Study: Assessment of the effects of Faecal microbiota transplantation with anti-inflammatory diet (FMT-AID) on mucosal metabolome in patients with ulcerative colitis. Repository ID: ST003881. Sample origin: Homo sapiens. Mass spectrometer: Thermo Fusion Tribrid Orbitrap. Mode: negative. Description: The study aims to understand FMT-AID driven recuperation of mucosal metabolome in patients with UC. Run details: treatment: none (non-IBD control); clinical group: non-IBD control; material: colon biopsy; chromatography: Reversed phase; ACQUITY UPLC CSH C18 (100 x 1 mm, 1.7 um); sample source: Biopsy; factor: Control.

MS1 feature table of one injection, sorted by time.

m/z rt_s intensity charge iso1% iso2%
261.978 246 1.3e4 - - -
154.051 246 1.3e4 - - -
325.862 246 1.2e4 - - -
295.982 246 1.2e4 - - -
404.015 246 9.7e3 - - -
588.076 246 7.0e3 - - -
266.090 248 7.6e4 - - -
142.051 248 7.3e4 - - -
275.065 248 4.6e4 - - -
190.051 248 4.3e4 - - -
211.072 248 3.4e4 - - -
497.114 248 2.9e4 - - -
475.132 248 2.6e4 - - -
180.053 248 2.3e4 - - -
302.136 248 2.1e4 - - -
351.131 248 1.6e4 - - -
411.189 248 1.4e4 - - -
527.094 248 1.4e4 - - -
172.061 248 1.2e4 - - -
260.916 248 1.1e4 - - -
337.036 248 9.7e3 - - -
376.086 248 8.9e3 - - -
208.934 248 8.5e3 - - -
213.888 248 6.6e3 - - -
241.892 248 6.5e3 - - -
188.056 249 9.8e4 - - -
293.055 249 9.7e4 - - -
304.104 249 8.3e4 1 12 -
295.052 249 3.6e4 - - -
319.066 249 3.4e4 - - -
315.084 249 2.9e4 - - -
344.040 249 2.2e4 - - -
89.015 249 1.9e4 - - -
294.110 249 1.9e4 - - -
332.074 249 1.8e4 - - -
375.014 249 1.7e4 - - -
347.110 249 1.7e4 - - -
389.030 249 1.6e4 - - -
199.072 249 1.3e4 - - -
229.874 249 1.2e4 - - -
359.853 249 1.2e4 - - -
137.035 249 1.2e4 - - -
171.947 249 1.1e4 - - -
101.941 249 1.0e4 - - -
204.967 249 8.6e3 - - -
291.884 249 8.6e3 - - -
258.916 249 8.5e3 - - -
256.044 249 8.2e3 - - -
219.931 249 7.5e3 - - -
306.938 249 7.4e3 - - -
116.914 249 7.1e3 - - -
90.994 251 3.8e4 - - -
295.094 251 2.9e4 - - -
175.061 251 2.8e4 - - -
146.923 251 2.3e4 - - -
337.044 251 2.2e4 - - -
309.109 251 1.4e4 - - -
378.919 251 1.3e4 - - -
275.880 251 1.2e4 - - -
321.050 251 1.2e4 - - -
308.162 251 1.2e4 - - -
228.960 251 8.8e3 - - -
355.046 251 7.5e3 - - -
115.040 253 7.4e4 - - -
311.099 253 6.6e4 - - -
335.891 253 3.7e4 - - -
616.091 253 3.5e4 - - -
181.037 253 2.7e4 - - -
301.070 253 1.5e4 - - -
371.901 253 1.4e4 - - -
226.966 253 9.7e3 - - -
147.066 255 3.2e4 - - -
242.067 255 2.0e4 - - -
306.120 255 1.8e4 - - -
328.045 255 1.5e4 - - -
460.108 255 1.5e4 - - -
174.002 255 1.4e4 - - -
275.919 255 1.3e4 - - -
280.938 255 1.3e4 - - -
403.147 255 1.2e4 - - -
372.901 255 1.1e4 - - -
189.077 255 1.0e4 - - -
102.933 255 8.4e3 - - -
197.902 255 8.2e3 - - -
486.221 256 6.1e4 1 25 -
185.043 256 4.1e4 - - -
340.152 256 3.1e4 - - -
433.123 256 2.8e4 - - -
399.200 256 2.3e4 - - -
191.092 256 2.2e4 - - -
98.025 256 1.6e4 - - -
463.103 256 1.3e4 - - -
265.120 256 9.9e3 - - -
144.030 256 8.5e3 - - -
331.163 256 7.7e3 - - -
100.004 256 7.2e3 - - -
159.103 256 7.2e3 - - -
166.014 256 6.5e3 - - -
277.087 258 1.1e5 - - -
279.099 258 4.1e4 - - -
